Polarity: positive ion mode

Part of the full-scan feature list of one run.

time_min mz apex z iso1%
16.15 494.462 2.7e1 - -
16.15 640.580 2.7e1 - -
16.15 549.515 2.6e1 - -
16.15 572.529 2.5e1 - -
16.15 243.889 2.0e1 - -
16.15 654.690 2.0e1 - -
16.15 470.482 1.5e1 - -
16.15 142.990 1.4e1 - -
16.15 507.471 1.3e1 - -
16.15 442.299 1.0e1 - -
16.16 644.614 4.3e1 - -
16.16 633.617 3.9e1 - -
16.16 140.998 3.4e1 - -
16.16 591.572 3.1e1 - -
16.16 702.688 3.0e1 - -
16.16 528.552 2.2e1 - -
16.16 718.729 1.7e1 - -
16.16 513.534 1.7e1 - -
16.17 614.561 3.7e1 - -
16.17 675.652 3.0e1 - -
16.17 575.537 2.4e1 - -
16.17 471.336 2.4e1 - -
16.17 319.301 1.9e1 - -
16.17 529.373 1.6e1 - -
16.18 508.484 3.3e1 - -
16.18 338.339 2.9e1 - -
16.18 611.631 2.4e1 - -
16.18 383.276 2.0e1 - -
16.18 112.520 1.9e1 - -
16.18 514.542 1.5e1 - -
16.18 683.657 1.4e1 - -
16.18 715.200 1.3e1 - -
16.19 600.555 3.5e1 - -
16.19 551.534 3.4e1 - -
16.19 621.617 3.4e1 - -
16.19 691.688 1.6e1 - -
16.19 607.600 3.5e1 - -
16.19 642.611 3.4e1 - -
16.19 229.145 2.9e1 - -
16.19 141.985 2.4e1 - -
16.19 754.706 1.1e1 - -
16.20 632.609 5.1e1 - -
16.20 664.676 3.9e1 - -
16.20 672.652 3.7e1 1 52
16.20 140.994 3.1e1 - -
16.20 603.561 2.7e1 - -
16.20 617.586 2.5e1 - -
16.20 535.507 2.3e1 - -
16.20 338.347 2.0e1 - -
16.20 732.736 1.6e1 - -
16.20 623.385 1.0e1 - -
16.21 534.498 3.4e1 - -
16.21 546.505 3.2e1 - -
16.21 555.565 3.0e1 - -
16.21 645.624 2.5e1 - -
16.21 215.122 2.5e1 - -
16.21 570.509 1.7e1 - -
16.21 694.736 1.6e1 - -
16.21 492.452 1.1e1 - -
16.22 624.646 4.4e1 - -
16.22 562.538 4.3e1 - -
16.22 581.590 3.9e1 - -
16.22 649.646 3.0e1 - -
16.22 555.576 2.6e1 - -
16.22 506.467 2.4e1 - -
16.22 631.613 2.4e1 - -
16.22 141.960 2.4e1 - -
16.22 482.467 2.3e1 - -
16.22 601.554 2.0e1 - -
16.22 170.100 1.7e1 - -
16.22 927.255 1.6e1 - -
16.22 533.494 1.5e1 - -
16.22 442.311 1.3e1 - -
16.22 821.544 9.1e0 - -
16.23 635.633 3.0e1 - -
16.23 558.495 2.4e1 - -
16.23 494.479 2.0e1 - -
16.24 560.519 3.8e1 - -
16.24 579.574 3.3e1 - -
16.24 563.537 3.0e1 - -
16.24 498.496 2.6e1 - -
16.24 612.544 2.4e1 - -
16.24 629.587 2.2e1 - -
16.24 182.192 2.2e1 - -
16.24 496.488 2.1e1 - -
16.24 215.127 2.1e1 - -
16.24 659.633 2.0e1 - -
16.24 223.989 1.9e1 - -
16.24 301.149 1.8e1 - -
16.24 687.676 1.2e1 - -
16.24 540.549 5.2e1 - -
16.24 593.593 4.5e1 - -
16.24 129.988 3.0e1 - -
16.24 651.668 2.7e1 - -
16.24 532.475 2.5e1 - -
16.24 684.648 2.5e1 - -
16.24 520.487 2.5e1 - -
16.24 689.691 2.3e1 - -
16.24 549.525 2.1e1 - -
16.24 706.717 2.0e1 - -
